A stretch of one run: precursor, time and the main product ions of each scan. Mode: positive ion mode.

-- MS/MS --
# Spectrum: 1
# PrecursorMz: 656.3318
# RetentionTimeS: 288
656.332 [1.000]
381.152 [0.070]
653.300 [0.043]
539.261 [0.037]
538.253 [0.037]
581.242 [0.036]
654.298 [0.034]
637.308 [0.028]
611.255 [0.026]
382.155 [0.020]

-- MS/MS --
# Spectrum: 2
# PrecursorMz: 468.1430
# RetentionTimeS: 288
430.168 [1.000]
394.190 [0.842]
432.165 [0.621]
396.187 [0.283]
431.172 [0.256]
395.193 [0.196]
433.168 [0.149]
169.034 [0.127]
182.044 [0.121]
434.163 [0.118]

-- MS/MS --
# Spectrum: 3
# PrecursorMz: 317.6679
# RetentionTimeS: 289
288.165 [1.000]
182.043 [0.854]
194.044 [0.447]
289.172 [0.287]
166.047 [0.266]
107.056 [0.240]
79.022 [0.239]
173.037 [0.234]
164.031 [0.187]
167.037 [0.175]

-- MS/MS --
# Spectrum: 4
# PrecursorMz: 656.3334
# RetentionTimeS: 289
656.332 [1.000]
653.298 [0.286]
538.252 [0.137]
654.302 [0.133]
539.257 [0.122]
611.254 [0.110]
566.247 [0.100]
565.241 [0.084]
549.251 [0.081]
381.154 [0.069]

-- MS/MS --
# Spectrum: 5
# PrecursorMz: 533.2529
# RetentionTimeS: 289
533.253 [1.000]
515.241 [0.878]
516.245 [0.335]
496.373 [0.274]
530.321 [0.248]
507.271 [0.245]
531.324 [0.168]
435.250 [0.126]
447.214 [0.103]
500.218 [0.103]

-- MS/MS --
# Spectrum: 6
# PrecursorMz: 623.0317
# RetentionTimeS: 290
623.032 [1.000]
540.004 [0.955]
477.985 [0.370]
558.016 [0.319]
475.990 [0.250]
393.964 [0.235]
455.983 [0.197]
413.971 [0.146]
415.966 [0.136]
331.944 [0.120]

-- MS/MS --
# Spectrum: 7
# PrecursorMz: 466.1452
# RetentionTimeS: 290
430.168 [1.000]
432.164 [0.808]
394.190 [0.708]
431.170 [0.290]
396.188 [0.208]
395.193 [0.166]
169.032 [0.095]
433.167 [0.092]
466.149 [0.061]
182.041 [0.058]

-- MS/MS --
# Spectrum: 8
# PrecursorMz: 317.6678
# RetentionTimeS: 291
182.043 [1.000]
288.165 [0.891]
194.044 [0.387]
235.073 [0.289]
93.040 [0.199]
166.046 [0.191]
164.031 [0.190]
79.022 [0.178]
165.037 [0.170]
289.169 [0.170]

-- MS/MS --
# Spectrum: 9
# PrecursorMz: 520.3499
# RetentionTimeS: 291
484.373 [1.000]
398.295 [0.414]
485.375 [0.318]
399.298 [0.132]
486.379 [0.064]
436.251 [0.042]
412.313 [0.041]
400.303 [0.017]
299.048 [0.015]
362.298 [0.011]

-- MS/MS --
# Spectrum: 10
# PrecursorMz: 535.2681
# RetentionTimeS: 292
535.268 [1.000]
500.367 [0.150]
507.273 [0.115]
435.248 [0.060]
447.213 [0.055]
533.251 [0.053]
515.241 [0.051]
508.276 [0.047]
501.372 [0.047]
506.228 [0.032]

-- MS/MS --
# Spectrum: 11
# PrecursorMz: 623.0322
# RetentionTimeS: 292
623.032 [1.000]
540.004 [0.865]
477.985 [0.316]
558.015 [0.292]
393.964 [0.192]
475.989 [0.182]
455.982 [0.157]
413.971 [0.131]
415.966 [0.120]
541.005 [0.090]

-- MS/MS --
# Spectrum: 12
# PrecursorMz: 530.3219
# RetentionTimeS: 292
530.321 [1.000]
515.242 [0.077]
507.272 [0.076]
496.373 [0.070]
447.213 [0.046]
362.236 [0.043]
435.248 [0.034]
516.244 [0.021]
497.372 [0.018]
506.230 [0.017]

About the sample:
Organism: Moorena bouillonii
MS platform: impact HD
Study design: Crude extracts of field-collected -cultured Moorena bouillonii and related Lyngbya cyanobacteria from many tropical sites were profiled by LC-MS/MS for molecular networking. Samples include QC and analysis blanks; sites include shrimp-associated and non-associated collections.
Run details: extract: dichloromethane-methanol (2:1); latitude and longitude as deposited: 13.45 N, 144.66 E; shrimp association: shrimp; material: cyanobacterial biomass; setting: Guam
Study: Moorena bouillonii extracts
Tags: Cyanobacterium, Moorena bouillonii
Repository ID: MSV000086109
